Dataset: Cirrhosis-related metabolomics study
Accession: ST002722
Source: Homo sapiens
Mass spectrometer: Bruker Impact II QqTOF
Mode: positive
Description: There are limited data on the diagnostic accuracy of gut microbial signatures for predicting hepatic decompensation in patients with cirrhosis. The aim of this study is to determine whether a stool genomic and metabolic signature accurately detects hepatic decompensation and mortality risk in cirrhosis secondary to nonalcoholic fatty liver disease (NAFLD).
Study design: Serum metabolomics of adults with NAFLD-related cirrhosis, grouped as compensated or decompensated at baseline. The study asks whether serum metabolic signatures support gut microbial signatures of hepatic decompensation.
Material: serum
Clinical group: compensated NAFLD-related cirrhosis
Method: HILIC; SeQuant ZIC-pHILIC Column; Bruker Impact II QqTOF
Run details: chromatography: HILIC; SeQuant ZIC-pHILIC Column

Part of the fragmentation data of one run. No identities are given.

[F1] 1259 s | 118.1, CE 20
118.1   1000

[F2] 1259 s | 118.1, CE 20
118.1   1000

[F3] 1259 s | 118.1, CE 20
118.1   1000

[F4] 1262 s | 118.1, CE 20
118.1   1000

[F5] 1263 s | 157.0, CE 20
99.0   1000

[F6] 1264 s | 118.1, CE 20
118.1   1000

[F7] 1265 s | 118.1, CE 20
118.1   1000

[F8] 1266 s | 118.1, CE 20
118.1   1000

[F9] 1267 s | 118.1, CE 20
118.1   1000

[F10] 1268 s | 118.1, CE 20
118.1   1000

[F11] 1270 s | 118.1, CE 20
118.1   1000

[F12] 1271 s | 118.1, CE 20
118.1   1000

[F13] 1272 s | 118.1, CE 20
118.1   1000

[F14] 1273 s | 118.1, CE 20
118.1   1000

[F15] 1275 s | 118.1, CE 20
118.1   1000

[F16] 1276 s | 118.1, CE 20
118.1   1000

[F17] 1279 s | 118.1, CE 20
118.1   1000

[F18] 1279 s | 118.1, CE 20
118.1   1000

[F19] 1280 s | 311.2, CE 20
311.2   1000

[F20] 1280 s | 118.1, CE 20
118.1   1000

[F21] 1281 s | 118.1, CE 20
118.1   1000

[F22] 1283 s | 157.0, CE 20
99.0   1000

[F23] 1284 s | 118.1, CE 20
118.1   1000

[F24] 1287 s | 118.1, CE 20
118.1   1000

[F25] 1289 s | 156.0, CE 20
99.0   1000

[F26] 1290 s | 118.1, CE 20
118.1   1000

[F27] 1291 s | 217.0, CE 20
99.0   1000

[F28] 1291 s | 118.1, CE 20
118.1   1000

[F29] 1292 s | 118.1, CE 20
118.1   1000

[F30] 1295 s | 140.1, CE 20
83.0   1000

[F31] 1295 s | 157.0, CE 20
99.0   1000

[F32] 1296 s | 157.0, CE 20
99.0   1000

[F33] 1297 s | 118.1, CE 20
118.1   1000

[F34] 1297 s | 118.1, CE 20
118.1   1000

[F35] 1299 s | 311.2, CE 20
311.2   1000

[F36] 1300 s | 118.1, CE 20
118.1   1000

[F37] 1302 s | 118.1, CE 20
118.1   1000

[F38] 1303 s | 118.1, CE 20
118.1   1000

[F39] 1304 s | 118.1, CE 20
118.1   1000

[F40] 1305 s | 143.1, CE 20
83.0   1000

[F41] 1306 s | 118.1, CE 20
118.1   1000

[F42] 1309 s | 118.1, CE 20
118.1   1000

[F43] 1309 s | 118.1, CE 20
118.1   1000

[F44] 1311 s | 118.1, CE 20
118.1   1000

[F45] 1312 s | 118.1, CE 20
118.1   1000

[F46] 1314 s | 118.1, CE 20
118.1   1000

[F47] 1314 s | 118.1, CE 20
118.1   1000

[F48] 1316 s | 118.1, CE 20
118.1   1000

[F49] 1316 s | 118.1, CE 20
118.1   1000

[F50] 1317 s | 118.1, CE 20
118.1   1000

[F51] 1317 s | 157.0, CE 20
99.0   1000

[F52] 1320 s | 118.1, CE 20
118.1   1000

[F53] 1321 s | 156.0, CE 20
99.0   1000

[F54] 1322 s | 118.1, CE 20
118.1   1000

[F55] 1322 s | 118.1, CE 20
118.1   1000

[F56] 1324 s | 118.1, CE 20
118.1   1000

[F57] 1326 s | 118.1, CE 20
118.1   1000

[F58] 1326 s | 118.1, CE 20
118.1   1000

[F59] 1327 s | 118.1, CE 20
72.1   380,
118.1   1000

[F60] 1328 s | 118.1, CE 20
118.1   1000

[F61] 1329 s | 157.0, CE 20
99.0   1000

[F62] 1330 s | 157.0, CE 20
99.0   1000

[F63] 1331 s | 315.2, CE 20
315.2   1000
